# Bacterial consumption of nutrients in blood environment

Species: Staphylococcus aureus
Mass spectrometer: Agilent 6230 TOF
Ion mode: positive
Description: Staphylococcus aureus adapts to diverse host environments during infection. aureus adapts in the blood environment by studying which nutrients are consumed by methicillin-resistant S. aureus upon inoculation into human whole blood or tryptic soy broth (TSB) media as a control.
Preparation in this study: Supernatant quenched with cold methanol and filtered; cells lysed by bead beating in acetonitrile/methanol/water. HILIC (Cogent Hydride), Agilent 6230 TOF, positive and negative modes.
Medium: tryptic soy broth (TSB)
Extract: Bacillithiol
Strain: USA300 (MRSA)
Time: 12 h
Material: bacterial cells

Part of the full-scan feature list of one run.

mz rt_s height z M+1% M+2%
428.237 352 1.6e4 - - -
385.170 352 1.0e4 - - -
511.295 352 9.7e3 - - -
121.974 352 9.1e3 - - -
657.033 352 6.3e3 - - -
519.280 352 6.3e3 - - -
284.204 352 5.9e3 - - -
304.205 353 4.3e4 - - -
212.179 353 2.3e4 - - -
142.160 353 2.2e4 - - -
165.112 353 1.4e4 - - -
396.266 353 1.4e4 - - -
229.192 353 1.3e4 - - -
398.245 353 1.1e4 - - -
522.331 353 8.9e3 - - -
291.016 353 7.2e3 - - -
61.044 353 6.1e3 - - -
958.349 353 6.0e3 - - -
206.090 354 3.8e4 - - -
269.114 354 1.9e4 - - -
170.120 354 1.1e4 - - -
295.153 354 1.0e4 - - -
257.171 354 8.5e3 - - -
135.115 354 8.1e3 - - -
344.223 354 7.3e3 - - -
413.299 354 6.7e3 - - -
142.121 354 6.7e3 - - -
295.213 354 6.3e3 - - -
208.111 355 5.0e4 - - -
214.185 355 4.2e4 - - -
225.127 355 3.9e4 - - -
237.165 355 3.5e4 - - -
349.183 355 1.5e4 - - -
290.189 355 1.2e4 - - -
232.136 355 9.6e3 - - -
99.091 355 7.8e3 - - -
527.858 355 7.0e3 - - -
501.382 355 5.7e3 - - -
302.203 356 3.7e4 - - -
559.523 356 3.4e4 1 40 -
204.150 356 3.0e4 1 19 -
406.336 356 2.5e4 1 35 -
537.398 356 2.2e4 1 39 -
759.307 356 1.4e4 - - -
393.215 356 1.1e4 - - -
587.554 356 9.9e3 - - -
397.229 356 8.8e3 - - -
210.116 356 8.5e3 - - -
565.366 356 8.4e3 - - -
455.235 356 7.9e3 - - -
408.316 356 7.6e3 - - -
439.289 356 6.9e3 - - -
483.257 356 6.4e3 - - -
578.381 356 6.4e3 - - -
403.211 356 6.3e3 - - -
726.460 356 6.2e3 - - -
236.072 356 5.9e3 - - -
1013.449 356 5.7e3 - - -
407.234 357 3.6e4 - - -
158.097 357 2.7e4 - - -
580.317 357 2.0e4 1 40 -
453.216 357 1.8e4 1 30 -
766.516 357 1.4e4 1 58 -
251.123 357 1.3e4 - - -
507.227 357 1.2e4 - - -
824.318 357 9.3e3 - - -
57.070 357 9.2e3 - - -
769.307 357 9.0e3 - - -
471.224 357 8.0e3 - - -
575.417 357 7.2e3 - - -
891.288 357 6.9e3 - - -
679.437 357 6.2e3 - - -
1008.496 357 6.0e3 - - -
337.149 357 5.5e3 - - -
273.212 358 4.0e4 - - -
211.111 358 3.2e4 - - -
297.066 358 2.6e4 - - -
409.192 358 2.6e4 - - -
452.208 358 2.5e4 - - -
570.296 358 1.6e4 1 40 -
86.060 358 1.5e4 - - -
470.223 358 1.4e4 - - -
562.372 358 1.4e4 - - -
304.176 358 1.0e4 - - -
277.122 358 9.3e3 - - -
182.112 358 8.7e3 - - -
86.034 358 8.6e3 - - -
400.299 358 7.2e3 - - -
481.274 358 5.8e3 - - -
114.071 359 3.2e4 - - -
140.106 359 2.1e4 - - -
318.228 359 1.9e4 - - -
262.186 359 1.9e4 - - -
177.143 359 1.8e4 - - -
480.394 359 1.3e4 - - -
318.146 359 1.2e4 - - -
288.164 359 1.0e4 - - -
444.343 359 9.1e3 - - -
722.504 359 7.7e3 - - -
458.361 359 7.0e3 - - -
177.093 360 4.6e4 - - -
464.236 360 3.1e4 1 45 -
203.142 360 3.0e4 - - -
172.119 360 2.7e4 - - -
792.546 360 1.9e4 1 69 -
216.141 360 1.8e4 - - -
666.631 360 1.4e4 - - -
165.120 360 1.1e4 - - -
552.288 360 1.1e4 - - -
85.077 360 1.0e4 - - -
135.054 360 9.0e3 - - -
343.185 360 8.6e3 - - -
224.117 360 8.2e3 - - -
437.261 360 7.7e3 - - -
436.368 360 7.7e3 - - -
466.365 360 6.4e3 - - -
141.069 361 4.7e4 - - -
144.117 361 4.6e4 - - -
171.111 361 4.3e4 - - -
195.115 361 3.2e4 - - -
192.124 361 3.2e4 - - -
126.067 361 2.7e4 - - -
478.234 361 2.3e4 - - -
346.231 361 1.9e4 - - -
158.046 361 1.7e4 - - -
338.203 361 1.7e4 - - -
188.145 361 1.7e4 - - -
263.021 361 1.5e4 - - -
55.030 361 1.5e4 - - -
220.155 361 1.4e4 - - -
149.110 361 1.2e4 - - -
596.327 361 1.0e4 1 59 -
115.052 361 9.8e3 - - -
524.400 361 7.8e3 - - -
410.333 361 7.1e3 - - -
275.190 361 7.0e3 - - -
238.179 361 6.9e3 - - -
578.394 361 6.1e3 - - -
234.164 361 6.0e3 - - -
320.231 361 5.6e3 - - -
365.149 362 4.8e4 - - -
112.050 362 3.2e4 - - -
189.137 362 2.9e4 - - -
751.263 362 2.3e4 1 29 -
379.314 362 1.8e4 - - -
335.140 362 1.5e4 - - -
933.323 362 1.4e4 - - -
445.091 362 1.3e4 - - -
263.191 362 9.4e3 - - -
627.156 362 8.8e3 - - -
517.375 362 6.8e3 - - -
265.019 362 5.9e3 - - -
532.395 362 5.8e3 - - -
127.098 363 3.0e4 - - -
192.176 363 2.8e4 - - -
569.197 363 2.5e4 1 25 -
134.079 363 2.3e4 - - -
455.118 364 2.9e4 - - -
263.104 364 2.2e4 - - -
637.183 364 1.9e4 - - -
91.058 364 1.5e4 - - -
170.109 364 1.1e4 - - -
316.100 364 9.8e3 - - -
331.009 364 9.4e3 - - -
310.207 364 8.9e3 - - -
214.145 364 7.8e3 - - -
282.215 364 7.5e3 - - -
520.351 364 6.8e3 - - -
87.055 364 5.6e3 - - -
158.155 365 4.5e4 1 12 -
341.038 365 3.6e4 - - -
192.077 365 3.5e4 - - -
155.156 365 2.7e4 - - -
87.092 365 2.7e4 - - -
183.165 365 2.5e4 - - -
603.345 365 2.2e4 - - -
204.154 365 2.0e4 - - -
200.124 365 1.8e4 - - -
266.083 365 1.5e4 - - -
229.148 365 1.5e4 - - -
409.025 365 1.4e4 - - -
384.083 365 1.3e4 - - -
281.171 365 1.1e4 - - -
195.123 365 1.1e4 - - -
254.036 365 9.5e3 - - -
398.261 365 8.7e3 - - -
605.345 365 8.4e3 - - -
196.135 365 8.1e3 - - -
124.086 366 5.0e4 - - -
111.090 366 3.6e4 - - -
137.108 366 3.3e4 - - -
73.076 366 2.6e4 - - -
129.105 366 2.5e4 - - -
99.091 366 2.5e4 - - -
83.060 366 1.7e4 - - -
422.233 366 1.6e4 - - -
69.045 366 1.3e4 - - -
289.208 366 1.2e4 - - -
114.092 366 1.1e4 - - -
426.221 366 1.0e4 - - -
482.282 366 7.8e3 - - -
110.062 366 6.0e3 - - -
378.200 367 1.9e4 1 31 -
86.096 367 1.6e4 - - -
129.067 368 3.8e4 - - -
111.054 368 3.8e4 - - -
202.011 368 2.9e4 - - -
106.082 368 1.5e4 - - -
228.142 368 6.9e3 - - -
463.934 368 6.9e3 - - -
531.921 368 6.8e3 - - -
696.018 368 6.6e3 - - -
599.907 368 6.5e3 - - -
189.065 368 6.4e3 - - -
148.039 368 6.3e3 - - -
395.947 368 6.3e3 - - -
337.988 369 4.5e4 - - -
405.976 369 4.0e4 1 8 -
473.963 369 2.9e4 1 14 -
541.949 369 2.1e4 - - -
381.030 369 1.8e4 - - -
313.043 369 1.7e4 - - -
449.017 369 1.7e4 - - -
517.004 369 1.6e4 - - -
216.077 369 1.4e4 - - -
233.093 369 1.4e4 - - -
584.991 369 1.2e4 - - -
243.038 369 1.1e4 - - -
652.977 369 1.0e4 - - -
788.950 369 8.0e3 - - -
260.054 369 6.8e3 - - -
245.055 369 6.7e3 - - -
628.032 369 6.3e3 - - -
560.047 369 6.1e3 - - -
327.958 369 6.1e3 - - -
667.894 369 5.7e3 - - -
735.880 369 5.6e3 - - -
108.079 370 1.0e4 - - -
720.963 370 9.8e3 - - -
330.273 371 5.9e3 - - -
609.936 372 1.9e4 - - -
165.111 372 1.4e4 - - -
677.922 373 1.5e4 1 18 -
856.935 373 7.8e3 - - -
924.922 373 6.6e3 - - -
1153.827 373 5.6e3 - - -
803.866 373 5.6e3 - - -
745.909 374 1.4e4 - - -
813.895 374 1.3e4 - - -
881.881 374 1.1e4 - - -
949.868 375 9.8e3 - - -
1017.855 375 7.7e3 - - -
149.106 375 5.5e3 - - -
258.039 377 1.8e4 - - -
1085.839 377 6.9e3 - - -
143.066 384 6.8e3 - - -
261.089 387 1.6e4 - - -
125.105 387 6.5e3 - - -
341.226 387 6.1e3 - - -
234.127 388 4.1e4 - - -
251.143 388 2.6e4 1 17 -
194.106 388 2.0e4 - - -
126.127 388 7.2e3 - - -
94.065 389 6.7e3 - - -
235.135 389 6.3e3 - - -
519.745 391 6.2e3 - - -
60.074 395 3.3e4 - - -
217.011 395 2.9e4 - - -
267.984 395 2.2e4 - - -
1178.770 395 9.8e3 - - -
717.475 396 6.2e3 1 43 -
352.905 397 1.5e4 - - -
430.738 397 1.1e4 - - -
464.732 397 6.3e3 - - -
566.894 398 4.2e4 - - -
634.881 398 3.7e4 1 11 -
770.853 398 2.6e4 - - -
838.839 398 2.4e4 - - -
566.210 398 2.0e4 2 52 -
241.023 398 1.4e4 - - -
473.110 398 1.2e4 - - -
896.797 398 1.2e4 - - -
396.244 398 1.1e4 - - -
905.455 399 1.6e4 1 45 -
692.838 399 1.3e4 - - -
679.513 399 1.1e4 - - -
1041.438 399 1.0e4 1 44 -
532.217 400 2.8e4 2 51 -
906.825 400 1.9e4 1 18 -
974.812 400 1.6e4 - - -
464.231 400 1.4e4 - - -
556.866 400 1.4e4 - - -
600.207 400 1.0e4 2 54 -
964.783 400 1.0e4 - - -
770.158 400 6.9e3 - - -
973.441 400 6.0e3 1 50 -
420.892 401 1.5e4 - - -
488.879 401 1.5e4 - - -
1042.798 401 1.4e4 - - -
760.825 401 1.2e4 - - -
416.052 401 9.3e3 - - -
1100.756 401 9.2e3 - - -
430.241 402 2.7e4 - - -
160.101 402 2.2e4 - - -
767.158 402 1.8e4 - - -
284.999 402 1.6e4 - - -
1110.784 402 1.1e4 - - -
1032.769 402 1.1e4 1 32 -
418.050 402 5.7e3 - - -
199.995 403 4.5e4 - - -
335.972 403 1.7e4 - - -
624.852 403 1.3e4 - - -
828.811 404 1.2e4 - - -
352.986 404 1.1e4 - - -
362.249 404 5.8e3 - - -
1168.741 405 7.3e3 - - -
415.050 406 4.2e4 - - -
702.867 407 2.9e4 - - -
360.985 407 1.7e4 - - -
399.204 408 6.5e3 - - -
275.054 408 6.1e3 - - -
97.012 409 1.2e4 - - -
284.917 409 9.1e3 - - -
619.432 410 1.2e4 1 40 -
358.987 411 2.3e4 1 18 -
76.040 411 6.5e3 - - -
210.118 411 6.0e3 - - -
260.169 415 6.4e3 - - -
97.004 416 1.3e4 - - -
928.635 418 7.7e3 - - -
208.069 419 5.8e3 - - -
417.047 420 2.7e4 - - -
471.112 421 1.9e4 - - -
220.112 422 1.2e4 - - -
237.127 422 7.9e3 - - -
185.166 424 6.1e3 - - -
101.078 428 9.3e3 - - -
523.231 432 9.4e3 1 38 -
72.081 436 7.6e3 - - -
218.925 436 6.0e3 - - -
978.646 438 5.8e3 1 62 -
956.671 439 9.0e3 - - -
322.193 439 5.8e3 - - -
364.003 440 1.4e4 - - -
635.947 440 5.9e3 - - -
296.016 441 3.1e4 - - -
201.066 441 2.4e4 - - -
174.116 441 2.3e4 1 14 -
228.027 441 1.8e4 - - -
274.034 441 1.3e4 - - -
431.991 441 1.0e4 - - -
499.977 441 9.4e3 - - -
567.963 441 8.2e3 - - -
242.098 441 7.2e3 - - -
703.932 441 6.7e3 - - -
216.928 442 1.6e4 - - -
218.083 442 1.3e4 - - -
298.149 442 9.9e3 - - -
259.110 442 7.0e3 - - -
957.669 442 6.1e3 - - -
420.120 442 5.9e3 - - -
419.051 444 2.3e4 - - -
487.039 446 1.3e4 - - -
231.148 447 8.4e3 - - -
623.012 448 7.9e3 - - -
351.064 449 2.8e4 - - -
230.148 450 4.6e4 - - -
147.074 450 1.7e4 - - -
555.025 450 1.0e4 - - -
517.253 451 1.4e4 - - -
133.065 451 1.0e4 - - -
177.029 452 7.0e3 - - -
167.096 457 1.4e4 - - -
174.036 457 9.7e3 - - -
690.998 458 6.0e3 - - -
558.863 459 6.5e3 - - -
440.220 460 1.3e4 - - -
143.081 460 1.2e4 - - -
165.067 461 1.4e4 - - -
329.291 463 7.7e3 - - -
150.024 466 7.2e3 - - -
208.071 466 6.1e3 - - -
349.190 467 1.4e4 - - -
395.010 469 6.1e3 - - -
191.050 470 2.7e4 - - -
327.022 470 1.1e4 - - -
259.035 470 1.0e4 - - -
116.107 472 7.2e3 - - -
198.122 474 1.2e4 - - -
269.108 474 8.4e3 - - -
399.253 474 6.3e3 - - -
370.059 477 8.6e3 - - -
392.044 477 7.1e3 - - -
252.143 478 5.9e3 - - -
348.079 479 1.2e4 - - -
179.095 481 5.0e4 - - -
220.109 482 7.6e3 - - -
157.099 483 1.2e4 - - -
312.118 483 8.3e3 - - -
465.261 483 6.9e3 1 49 -
